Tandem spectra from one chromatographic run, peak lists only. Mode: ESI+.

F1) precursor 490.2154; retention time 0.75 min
BEGIN PEAKS
110.068	145
183.110	117
189.088	303
203.102	999
204.108	135
216.100	112
217.080	420
217.116	146
218.080	119
227.067	164
244.092	143
252.127	115
256.095	119
274.141	117
END PEAKS

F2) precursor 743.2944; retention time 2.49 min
BEGIN PEAKS
122.062	120
126.055	304
138.046	128
168.062	110
205.099	190
210.076	190
228.084	171
318.118	999
319.121	156
320.122	132
447.137	114
520.268	122
524.748	112
539.202	154
END PEAKS

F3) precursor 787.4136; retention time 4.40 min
BEGIN PEAKS
230.111	244
245.112	999
246.114	231
331.159	204
473.276	244
527.285	212
583.322	134
624.377	125
626.352	198
668.384	123
707.411	125
725.419	288
726.414	194
785.383	196
END PEAKS

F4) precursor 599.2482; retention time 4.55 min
BEGIN PEAKS
120.060	88
230.075	269
296.149	188
314.129	81
331.105	90
342.124	140
360.130	77
376.159	131
395.197	97
397.176	79
411.672	81
473.198	999
474.198	309
475.201	91
END PEAKS

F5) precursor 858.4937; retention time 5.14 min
BEGIN PEAKS
140.069	99
230.120	104
342.182	97
395.255	99
441.249	106
473.276	999
473.331	111
474.278	256
565.956	116
572.346	231
573.364	129
594.473	99
657.240	106
766.187	106
END PEAKS

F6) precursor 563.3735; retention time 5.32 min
BEGIN PEAKS
110.071	100
111.076	106
172.115	130
226.130	102
237.121	104
237.194	111
256.187	129
261.972	122
289.118	109
293.158	115
379.994	113
433.968	102
452.203	102
563.376	999
END PEAKS

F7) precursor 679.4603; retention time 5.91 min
BEGIN PEAKS
117.093	133
130.826	102
197.096	109
217.081	90
262.990	114
357.058	118
408.014	113
462.975	90
546.593	92
566.236	109
620.337	96
638.018	106
666.442	96
679.465	999
END PEAKS

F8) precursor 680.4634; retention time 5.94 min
BEGIN PEAKS
84.083	275
124.073	280
167.101	238
320.013	266
348.040	238
383.004	243
383.954	238
393.694	271
427.973	307
460.502	302
488.885	243
492.105	280
501.092	248
680.461	999
END PEAKS

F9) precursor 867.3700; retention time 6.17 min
BEGIN PEAKS
437.194	66
453.167	999
454.169	279
455.170	127
END PEAKS

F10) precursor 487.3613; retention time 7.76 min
BEGIN PEAKS
130.998	118
136.918	120
176.068	158
178.126	102
198.985	113
227.064	95
258.103	113
289.071	95
371.165	95
396.175	106
403.374	99
446.763	102
485.423	133
487.362	999
END PEAKS

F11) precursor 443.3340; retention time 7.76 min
BEGIN PEAKS
142.945	117
165.090	146
176.063	119
186.908	126
194.909	122
227.181	146
251.033	119
283.257	155
299.241	119
323.143	122
340.318	117
400.898	133
402.256	135
443.332	999
END PEAKS

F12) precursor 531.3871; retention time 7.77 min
BEGIN PEAKS
120.083	125
136.008	125
185.083	135
195.006	132
221.825	125
240.953	173
245.131	125
249.115	166
270.071	130
284.858	130
292.226	139
301.919	144
434.317	149
531.389	999
END PEAKS

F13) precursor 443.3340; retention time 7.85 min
BEGIN PEAKS
66.908	53
141.106	77
182.147	86
183.066	65
244.062	74
251.090	59
278.874	71
279.024	71
296.907	68
340.314	58
381.065	68
385.174	56
408.408	70
443.333	999
END PEAKS

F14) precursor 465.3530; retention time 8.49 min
BEGIN PEAKS
102.089	232
123.118	127
135.003	100
167.085	127
176.065	133
177.066	100
184.885	107
251.165	107
282.273	103
353.231	201
354.238	109
412.095	119
463.376	105
465.353	999
END PEAKS

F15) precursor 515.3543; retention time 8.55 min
BEGIN PEAKS
164.072	152
176.063	155
184.894	139
185.097	139
302.151	163
307.098	173
308.975	155
309.164	141
310.844	160
339.347	141
381.329	139
471.354	139
512.490	144
515.358	999
END PEAKS

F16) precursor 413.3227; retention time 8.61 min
BEGIN PEAKS
84.080	139
95.089	146
100.041	137
110.100	153
162.074	156
167.134	139
284.080	123
299.263	235
301.116	123
357.148	121
357.178	153
368.275	102
371.237	107
413.319	999
END PEAKS

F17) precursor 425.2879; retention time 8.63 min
BEGIN PEAKS
81.070	83
84.083	64
91.056	67
109.107	90
129.103	60
157.082	59
162.059	62
211.049	60
212.162	60
258.237	62
301.111	60
327.289	59
386.095	75
425.287	999
END PEAKS

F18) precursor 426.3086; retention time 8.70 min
BEGIN PEAKS
95.087	454
97.102	468
98.986	447
109.099	587
113.060	433
129.101	468
284.083	706
299.254	880
301.115	671
303.136	468
325.270	468
327.288	999
329.300	468
424.316	538
END PEAKS

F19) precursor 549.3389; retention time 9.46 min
BEGIN PEAKS
93.072	454
121.066	480
139.076	415
146.066	448
163.076	428
165.057	487
167.069	999
183.065	467
185.081	791
207.065	415
207.137	460
225.079	474
437.209	655
546.375	493
END PEAKS

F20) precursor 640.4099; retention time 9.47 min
BEGIN PEAKS
86.912	102
87.045	255
178.894	107
218.927	104
229.145	107
258.162	213
270.898	106
287.192	191
343.196	106
352.803	112
502.241	102
637.396	124
638.455	150
640.411	999
END PEAKS

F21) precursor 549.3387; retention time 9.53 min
BEGIN PEAKS
128.954	483
177.107	532
184.077	524
185.086	999
189.026	556
190.900	524
199.128	548
241.111	491
377.194	524
383.148	564
491.390	500
546.366	475
547.652	572
549.336	975
END PEAKS

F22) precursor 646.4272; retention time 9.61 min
BEGIN PEAKS
133.063	110
214.112	97
234.148	110
277.240	110
280.157	167
317.220	117
474.293	115
475.284	103
482.331	101
534.307	145
576.375	127
643.326	99
643.598	99
646.430	999
END PEAKS

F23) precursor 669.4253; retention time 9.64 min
BEGIN PEAKS
87.043	301
108.090	171
159.139	155
200.122	176
204.132	158
229.141	178
258.163	173
259.163	161
415.222	293
483.367	178
577.515	158
598.430	173
666.965	166
669.431	999
END PEAKS

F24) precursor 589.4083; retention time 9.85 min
BEGIN PEAKS
45.939	98
133.100	112
197.124	98
199.094	114
199.129	999
200.133	180
201.130	110
302.800	105
303.146	108
310.311	119
312.047	124
383.759	94
413.267	122
459.440	114
END PEAKS

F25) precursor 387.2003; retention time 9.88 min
BEGIN PEAKS
77.875	137
121.029	120
129.056	128
135.145	94
149.024	999
193.886	121
219.796	106
283.150	111
295.208	102
304.315	104
324.325	156
341.191	108
385.293	170
387.202	172
END PEAKS

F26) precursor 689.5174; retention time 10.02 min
BEGIN PEAKS
135.029	164
158.013	161
175.125	185
184.892	185
214.764	167
282.818	191
284.268	197
316.254	185
350.220	218
372.191	215
388.215	197
396.286	245
686.440	528
689.518	999
END PEAKS

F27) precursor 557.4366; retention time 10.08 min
BEGIN PEAKS
90.051	68
151.144	63
177.114	78
184.885	65
296.293	69
306.220	73
311.300	120
357.157	66
447.779	71
458.293	72
471.317	65
514.741	75
555.355	84
557.438	999
END PEAKS

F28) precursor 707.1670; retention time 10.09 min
BEGIN PEAKS
89.060	164
99.078	143
138.165	147
216.919	151
239.228	141
268.820	147
356.070	138
362.027	143
403.799	141
607.395	141
610.290	149
633.412	143
663.459	205
707.169	999
END PEAKS

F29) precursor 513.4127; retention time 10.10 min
BEGIN PEAKS
95.085	42
109.101	47
135.004	51
184.888	43
212.899	49
228.237	39
256.257	40
259.107	41
283.263	44
413.251	42
469.306	51
479.377	42
508.036	43
513.412	999
END PEAKS

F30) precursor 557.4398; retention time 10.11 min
BEGIN PEAKS
265.064	94
310.112	104
311.296	98
311.324	119
318.993	99
363.192	94
413.263	94
507.019	94
536.251	113
539.414	101
544.013	101
554.367	104
554.860	101
557.440	999
END PEAKS

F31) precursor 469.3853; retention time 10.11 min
BEGIN PEAKS
176.066	84
198.965	87
199.130	86
202.856	84
225.951	80
255.230	86
351.088	99
355.080	99
357.314	77
427.311	90
433.348	98
467.185	101
467.314	78
469.387	999
END PEAKS

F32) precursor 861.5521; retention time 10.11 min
BEGIN PEAKS
323.189	198
415.176	999
416.180	485
417.183	203
471.243	799
471.283	257
472.245	346
527.298	835
564.242	203
581.236	526
637.305	323
675.351	255
731.421	271
732.427	289
END PEAKS

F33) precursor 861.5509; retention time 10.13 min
BEGIN PEAKS
415.177	683
416.178	328
417.188	216
471.238	870
472.242	588
527.303	999
528.306	316
563.220	224
564.239	195
581.237	377
582.247	243
619.305	209
675.357	216
731.434	199
END PEAKS

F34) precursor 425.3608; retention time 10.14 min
BEGIN PEAKS
79.052	89
121.063	76
129.140	82
160.039	63
184.889	67
187.120	72
198.145	73
199.134	100
358.202	88
385.171	73
404.257	60
411.331	113
423.241	91
425.362	999
END PEAKS

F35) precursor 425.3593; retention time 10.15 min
BEGIN PEAKS
110.104	71
113.132	56
141.086	58
145.989	50
162.051	69
172.032	54
176.060	90
184.897	66
189.165	56
245.165	62
281.162	65
361.205	58
421.421	53
425.360	999
END PEAKS

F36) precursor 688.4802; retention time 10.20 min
BEGIN PEAKS
152.811	159
227.133	247
234.155	161
243.292	179
308.152	245
316.162	169
487.322	159
500.308	182
576.357	272
684.946	270
685.442	399
686.112	166
686.443	421
688.478	999
END PEAKS

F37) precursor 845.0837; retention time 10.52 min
BEGIN PEAKS
87.044	405
117.093	411
177.122	470
186.129	483
197.107	509
215.149	686
244.165	992
273.177	490
291.216	679
340.721	411
418.294	653
697.521	503
843.544	450
845.081	999
END PEAKS

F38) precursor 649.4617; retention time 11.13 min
BEGIN PEAKS
97.916	166
158.958	135
169.926	175
213.069	189
246.852	144
477.312	149
488.959	149
535.334	171
571.507	164
646.412	205
646.490	153
647.390	225
647.443	742
649.461	999
END PEAKS

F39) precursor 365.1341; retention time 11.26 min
BEGIN PEAKS
90.976	999
162.056	760
182.894	865
184.159	567
184.887	701
196.073	745
226.947	895
253.109	835
299.086	388
363.161	820
END PEAKS

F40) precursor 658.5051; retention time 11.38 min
BEGIN PEAKS
90.983	214
107.973	142
158.964	230
165.037	133
200.953	147
234.177	142
329.216	135
432.238	203
523.078	138
544.365	223
545.359	178
546.382	347
656.488	322
658.506	999
END PEAKS

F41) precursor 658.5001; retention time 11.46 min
BEGIN PEAKS
120.004	202
158.968	145
225.075	147
226.948	145
244.928	163
251.083	156
255.226	152
294.878	145
395.913	149
546.372	404
547.363	186
601.545	149
656.479	211
658.498	999
END PEAKS

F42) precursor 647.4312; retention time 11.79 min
BEGIN PEAKS
148.941	78
392.953	79
414.290	81
444.141	82
461.428	81
606.972	91
608.419	999
609.423	373
609.561	79
610.426	165
628.409	77
628.758	77
645.495	137
647.441	346
END PEAKS

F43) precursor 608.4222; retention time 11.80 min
BEGIN PEAKS
128.950	36
134.093	37
204.068	36
218.922	40
226.951	44
244.059	39
341.203	48
343.852	40
359.140	37
402.246	46
407.402	57
493.685	48
605.441	42
608.423	999
END PEAKS

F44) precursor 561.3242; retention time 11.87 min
BEGIN PEAKS
157.084	144
158.966	138
162.050	228
175.025	142
176.067	245
184.880	140
186.981	123
226.951	198
230.992	129
405.291	144
429.004	134
559.379	530
559.516	491
561.322	999
END PEAKS

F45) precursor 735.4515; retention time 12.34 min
BEGIN PEAKS
135.006	156
158.135	178
177.133	169
226.953	394
233.914	153
293.979	178
329.246	178
409.887	156
463.985	211
487.444	184
513.102	171
565.564	165
690.649	175
735.452	999
END PEAKS

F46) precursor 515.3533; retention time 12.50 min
BEGIN PEAKS
89.060	179
90.978	191
106.952	209
147.006	197
158.965	357
175.014	197
176.062	270
177.057	194
226.952	254
244.055	221
261.116	194
469.351	173
513.405	230
515.353	999
END PEAKS

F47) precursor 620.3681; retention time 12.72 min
BEGIN PEAKS
106.966	414
117.086	329
133.086	301
154.949	363
171.003	352
175.038	375
176.067	437
181.954	312
184.985	369
226.952	505
402.969	403
504.934	329
573.371	358
620.367	999
END PEAKS

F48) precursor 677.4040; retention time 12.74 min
BEGIN PEAKS
91.006	250
134.014	158
134.998	155
176.065	337
254.303	188
296.081	170
351.288	164
396.107	194
426.122	161
475.296	155
545.082	158
633.460	158
674.531	155
677.408	999
END PEAKS

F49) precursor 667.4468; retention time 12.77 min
BEGIN PEAKS
181.123	207
226.949	999
270.979	299
352.895	207
437.349	253
437.931	200
456.269	204
495.330	204
510.562	444
538.594	296
550.451	246
601.048	250
664.478	240
664.916	217
END PEAKS

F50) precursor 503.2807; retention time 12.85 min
BEGIN PEAKS
113.992	105
162.050	186
216.916	112
232.099	107
242.104	116
252.871	156
253.874	105
343.230	143
357.189	139
411.273	105
457.269	329
459.282	107
501.480	110
503.278	999
END PEAKS

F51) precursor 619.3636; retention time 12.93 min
BEGIN PEAKS
176.065	168
184.977	120
208.888	128
253.160	122
274.137	139
283.159	122
301.994	126
323.174	120
372.958	134
399.116	128
617.412	130
617.457	168
617.582	120
619.367	999
END PEAKS

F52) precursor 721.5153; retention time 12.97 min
BEGIN PEAKS
186.913	43
200.949	40
215.149	45
226.953	62
425.882	50
495.274	123
496.276	57
551.332	121
607.399	165
608.410	91
663.456	72
685.444	999
686.460	66
END PEAKS

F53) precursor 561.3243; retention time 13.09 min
BEGIN PEAKS
135.001	132
158.961	213
216.923	153
251.064	144
281.292	189
286.982	149
291.078	141
337.324	201
359.092	153
515.320	223
516.328	177
559.386	367
559.514	479
561.319	999
END PEAKS

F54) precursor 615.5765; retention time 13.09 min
BEGIN PEAKS
172.032	108
176.064	131
184.975	110
243.195	126
321.807	108
341.918	122
357.843	156
380.796	120
466.428	139
546.969	114
589.395	116
612.916	149
613.340	143
615.577	999
END PEAKS

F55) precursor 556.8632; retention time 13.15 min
BEGIN PEAKS
82.948	999
90.979	512
134.997	414
148.033	439
158.963	910
162.053	471
219.004	422
226.053	455
226.950	625
270.297	422
294.938	487
442.179	536
462.258	439
554.876	463
END PEAKS

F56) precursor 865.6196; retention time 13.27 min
BEGIN PEAKS
110.940	184
232.891	151
261.171	168
265.166	176
276.918	154
301.113	999
529.316	173
542.811	168
565.520	545
565.757	193
566.520	479
569.740	154
674.568	154
865.621	308
END PEAKS

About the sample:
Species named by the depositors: Homo sapiens
Mass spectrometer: maXis
Preparation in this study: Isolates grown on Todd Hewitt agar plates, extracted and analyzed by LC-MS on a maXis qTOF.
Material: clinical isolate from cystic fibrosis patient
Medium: Todd Hewitt agar
Dataset: CF Strains Todd Hewitt Agar
